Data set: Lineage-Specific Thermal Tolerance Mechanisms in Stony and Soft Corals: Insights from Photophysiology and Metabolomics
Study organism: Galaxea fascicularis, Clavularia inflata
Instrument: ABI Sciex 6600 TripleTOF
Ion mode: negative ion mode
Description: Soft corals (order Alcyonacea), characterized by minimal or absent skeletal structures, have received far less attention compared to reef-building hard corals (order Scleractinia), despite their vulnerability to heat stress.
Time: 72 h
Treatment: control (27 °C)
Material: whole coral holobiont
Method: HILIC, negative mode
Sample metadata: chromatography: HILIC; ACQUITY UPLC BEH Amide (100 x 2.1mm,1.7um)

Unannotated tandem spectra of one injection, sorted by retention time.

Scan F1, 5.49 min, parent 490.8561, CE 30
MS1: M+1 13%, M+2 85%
59.014 28
156.990 100
196.919 5
236.868 18
238.851 6
294.905 37
336.839 14

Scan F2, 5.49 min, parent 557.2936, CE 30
59.014 6
156.986 25
229.150 16
236.862 69
254.897 30
298.868 14
334.839 83
352.862 30
456.303 11
513.294 6
513.316 39
522.253 100
557.298 31

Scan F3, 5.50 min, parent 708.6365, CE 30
512.686 100
652.590 19

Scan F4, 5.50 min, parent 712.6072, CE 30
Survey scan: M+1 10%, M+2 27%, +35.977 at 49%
512.676 84
514.678 89
612.662 10
650.593 50
650.631 100

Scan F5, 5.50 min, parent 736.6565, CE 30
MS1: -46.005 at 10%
512.680 29
512.713 10
514.684 37
530.724 20
532.695 10
532.862 13
568.637 25
568.660 100
598.651 17
612.658 11

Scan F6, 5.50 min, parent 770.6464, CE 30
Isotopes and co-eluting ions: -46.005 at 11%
476.871 28
512.681 100
512.701 32
610.680 55
628.705 24

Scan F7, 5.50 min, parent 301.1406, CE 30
59.015 71
60.016 5
98.951 86
100.946 28
159.036 47
201.027 17
238.847 29
238.863 100

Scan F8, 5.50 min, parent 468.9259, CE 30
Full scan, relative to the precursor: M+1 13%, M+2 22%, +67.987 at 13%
59.014 13
174.990 100
407.069 47

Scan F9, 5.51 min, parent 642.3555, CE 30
60.997 1
508.276 3
598.689 11
642.355 100

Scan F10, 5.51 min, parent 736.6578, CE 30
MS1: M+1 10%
512.674 87
512.702 87
514.691 100
514.709 38
568.652 66
568.675 13
612.606 41

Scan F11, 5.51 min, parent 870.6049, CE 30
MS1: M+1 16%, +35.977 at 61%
612.667 64
648.617 9
666.636 100
746.619 50

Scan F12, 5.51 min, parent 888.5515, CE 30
488.794 16
680.583 13
888.555 100

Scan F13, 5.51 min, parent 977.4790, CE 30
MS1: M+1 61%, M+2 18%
721.234 15
977.468 100

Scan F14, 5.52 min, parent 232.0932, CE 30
170.965 100

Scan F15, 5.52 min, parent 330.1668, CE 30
124.076 16
183.125 10
233.131 56
295.129 100

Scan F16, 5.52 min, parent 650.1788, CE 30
61.989 37
156.992 14
512.694 93
587.182 73
590.200 100

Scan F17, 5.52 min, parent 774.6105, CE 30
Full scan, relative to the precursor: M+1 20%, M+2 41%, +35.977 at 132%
614.682 8
650.595 100
650.631 24
668.643 57

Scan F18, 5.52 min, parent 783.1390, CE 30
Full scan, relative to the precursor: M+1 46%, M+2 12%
587.183 100
587.223 7

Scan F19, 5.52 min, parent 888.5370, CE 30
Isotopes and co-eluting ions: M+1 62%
702.701 22
888.549 100

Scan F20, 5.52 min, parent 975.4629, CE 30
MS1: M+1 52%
721.251 29
975.464 100

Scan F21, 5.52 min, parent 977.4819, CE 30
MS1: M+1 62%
721.234 22
977.496 100

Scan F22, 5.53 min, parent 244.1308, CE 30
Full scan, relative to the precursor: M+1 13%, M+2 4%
73.041 100

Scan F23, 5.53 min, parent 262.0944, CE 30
59.013 100
60.994 76
61.988 26
61.996 26

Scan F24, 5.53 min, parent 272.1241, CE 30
60.993 100
107.062 13
139.073 15
151.053 28

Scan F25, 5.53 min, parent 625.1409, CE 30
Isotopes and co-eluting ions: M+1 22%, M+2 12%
299.018 21
361.054 5
449.070 15
625.135 100

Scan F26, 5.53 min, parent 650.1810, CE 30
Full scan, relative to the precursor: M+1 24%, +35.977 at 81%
61.989 58
236.859 12
587.193 46
590.191 100

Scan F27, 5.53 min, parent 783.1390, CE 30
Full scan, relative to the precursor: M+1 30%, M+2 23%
587.179 100
685.161 8
723.136 9

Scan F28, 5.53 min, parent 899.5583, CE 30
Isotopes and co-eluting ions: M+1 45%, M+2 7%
899.452 5
899.545 100
899.579 100

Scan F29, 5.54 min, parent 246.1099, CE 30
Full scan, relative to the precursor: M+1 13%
74.027 100

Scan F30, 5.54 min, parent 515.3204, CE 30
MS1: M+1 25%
471.294 38
471.326 15
485.295 22
485.320 23
497.296 12
515.314 100

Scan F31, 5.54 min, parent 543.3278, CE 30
499.313 20
499.327 30
513.313 100
543.326 98

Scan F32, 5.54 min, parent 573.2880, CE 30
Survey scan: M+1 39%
266.110 45
397.209 42
397.232 17
441.222 9
441.240 41
494.217 19
511.235 44
511.259 13
511.269 13
512.243 13
529.259 32
529.329 6
555.271 56
573.295 100

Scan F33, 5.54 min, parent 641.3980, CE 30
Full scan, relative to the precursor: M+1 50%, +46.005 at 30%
579.319 8
623.407 6
641.401 100

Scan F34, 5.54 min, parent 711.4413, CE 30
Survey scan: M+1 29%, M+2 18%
711.343 7
711.369 4
711.437 100
711.478 14

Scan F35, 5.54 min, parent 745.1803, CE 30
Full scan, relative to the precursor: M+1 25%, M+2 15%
587.180 100
625.147 12
685.141 3
685.165 5

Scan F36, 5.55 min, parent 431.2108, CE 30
366.160 100

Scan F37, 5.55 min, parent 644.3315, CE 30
454.275 27
482.749 11
582.357 49
600.376 100
614.377 13
626.304 6
644.329 97

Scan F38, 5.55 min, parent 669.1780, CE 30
475.098 4
587.190 6
609.128 6
609.165 25
609.193 7
625.151 100

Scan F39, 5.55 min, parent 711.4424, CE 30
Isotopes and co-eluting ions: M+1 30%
681.425 3
681.442 2
711.443 100

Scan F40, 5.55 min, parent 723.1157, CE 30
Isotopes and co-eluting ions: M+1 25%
135.028 54
625.139 100
625.182 25
723.121 18

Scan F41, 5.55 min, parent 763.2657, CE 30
59.013 3
131.043 6
175.072 100
745.082 12
763.271 21

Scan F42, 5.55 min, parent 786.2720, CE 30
171.072 13
198.088 80
590.202 100

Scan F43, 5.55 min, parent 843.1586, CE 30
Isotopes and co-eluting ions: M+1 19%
587.171 100
587.194 57
685.128 22
685.154 7

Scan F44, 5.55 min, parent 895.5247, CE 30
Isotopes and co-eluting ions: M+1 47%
510.266 1
851.454 1
851.503 12
851.527 3
895.527 100

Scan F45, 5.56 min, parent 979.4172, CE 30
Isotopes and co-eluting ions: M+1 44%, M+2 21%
895.496 1
979.429 100

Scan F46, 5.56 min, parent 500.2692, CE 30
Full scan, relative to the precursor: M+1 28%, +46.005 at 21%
128.037 17
500.262 100

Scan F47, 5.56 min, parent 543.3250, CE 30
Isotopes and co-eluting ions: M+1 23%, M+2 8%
420.193 29
496.276 41
499.297 42
499.328 62
513.307 100

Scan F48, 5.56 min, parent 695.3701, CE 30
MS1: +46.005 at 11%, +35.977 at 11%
566.335 100

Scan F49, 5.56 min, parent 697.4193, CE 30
667.421 100
679.364 67

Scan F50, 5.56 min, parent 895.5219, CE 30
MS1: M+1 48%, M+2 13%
851.484 3
851.510 6
895.531 100

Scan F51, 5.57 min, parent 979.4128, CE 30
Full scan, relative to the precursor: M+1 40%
979.371 2
979.394 41
979.429 100
979.489 20

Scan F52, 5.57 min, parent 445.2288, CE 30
128.033 16
220.895 10
276.849 58
322.170 100
366.178 53

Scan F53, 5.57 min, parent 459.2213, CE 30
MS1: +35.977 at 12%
201.097 31
236.859 96
334.828 60
397.206 22
415.197 89
415.222 22
415.270 100
429.199 34
429.211 11
429.292 90

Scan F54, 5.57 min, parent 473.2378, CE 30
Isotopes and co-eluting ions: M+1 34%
399.244 6
429.200 26
429.223 26
443.233 100

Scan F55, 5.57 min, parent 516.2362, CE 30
146.052 6
202.129 15
258.207 13
320.837 5
330.199 24
357.208 10
366.162 46
410.204 11
454.233 68
464.217 17
472.227 17
472.275 17
472.293 52
472.322 41
486.305 100
498.231 18
498.248 6
498.297 6

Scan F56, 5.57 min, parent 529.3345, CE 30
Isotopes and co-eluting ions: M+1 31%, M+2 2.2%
485.312 100
499.330 38
529.336 70

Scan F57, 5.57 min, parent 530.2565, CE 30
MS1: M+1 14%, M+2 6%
486.237 100
486.309 88
500.248 30
500.319 18
530.261 98

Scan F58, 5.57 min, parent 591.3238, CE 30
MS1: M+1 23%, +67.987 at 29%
591.291 17
591.332 100
591.357 9

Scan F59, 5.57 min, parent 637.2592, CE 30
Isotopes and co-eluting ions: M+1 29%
575.222 2
593.227 34
593.252 7
637.266 100

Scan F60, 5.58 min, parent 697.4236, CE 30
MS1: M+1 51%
667.392 33
667.418 100

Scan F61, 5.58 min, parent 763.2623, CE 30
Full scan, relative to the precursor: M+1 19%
131.044 8
175.070 100

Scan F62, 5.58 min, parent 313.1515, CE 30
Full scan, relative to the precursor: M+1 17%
88.039 41
116.954 48
135.026 34
139.086 17
141.103 35
141.116 17
185.089 100
185.103 20

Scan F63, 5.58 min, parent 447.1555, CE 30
135.035 48
256.093 100
256.104 44
429.158 29

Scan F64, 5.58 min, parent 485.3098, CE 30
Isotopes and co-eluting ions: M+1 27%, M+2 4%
130.064 1
145.101 4
216.141 2
228.175 5
273.157 2
285.197 3
294.053 1
386.252 2
423.233 2
483.767 2
485.309 100

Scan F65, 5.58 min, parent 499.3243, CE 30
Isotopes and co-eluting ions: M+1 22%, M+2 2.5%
144.075 2
145.093 9
356.260 7
455.343 8
485.324 11
499.328 100

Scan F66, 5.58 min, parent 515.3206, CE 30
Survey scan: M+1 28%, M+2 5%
145.103 1
186.126 3
202.121 1
216.136 1
254.196 1
257.204 1
315.198 1
328.939 1
414.257 1
441.323 1
471.290 18
485.314 10
497.330 2
499.337 1
513.670 1
515.322 100

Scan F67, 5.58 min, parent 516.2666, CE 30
145.098 7
366.165 44
454.226 3
454.241 20
471.290 16
471.314 6
472.209 9
472.301 100
485.309 13
486.250 10
486.304 10
486.322 10
498.251 22
498.268 3
498.312 22
516.265 5

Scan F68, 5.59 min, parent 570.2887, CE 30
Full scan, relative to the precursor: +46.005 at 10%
526.250 28
526.276 24
526.295 12
540.287 28
553.240 4
570.295 100

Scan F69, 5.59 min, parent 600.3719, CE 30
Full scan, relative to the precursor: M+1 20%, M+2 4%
432.762 4
556.344 6
570.367 14
600.377 100

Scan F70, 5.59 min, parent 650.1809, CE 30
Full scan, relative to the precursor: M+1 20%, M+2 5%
61.989 84
590.188 100

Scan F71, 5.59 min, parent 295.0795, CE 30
59.013 100

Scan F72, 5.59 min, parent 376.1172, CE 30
128.036 100
185.052 80
190.048 41

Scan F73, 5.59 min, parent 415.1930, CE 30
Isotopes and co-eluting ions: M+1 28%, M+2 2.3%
59.015 7
60.997 11
61.989 27
116.961 10
130.082 20
153.050 17
153.068 100
183.085 9
209.028 13
212.108 7
398.174 54

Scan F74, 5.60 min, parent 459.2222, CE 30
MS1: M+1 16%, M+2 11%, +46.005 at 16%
236.862 50
241.120 30
254.862 10
397.224 38
415.199 66
415.264 26
429.205 100
459.221 28
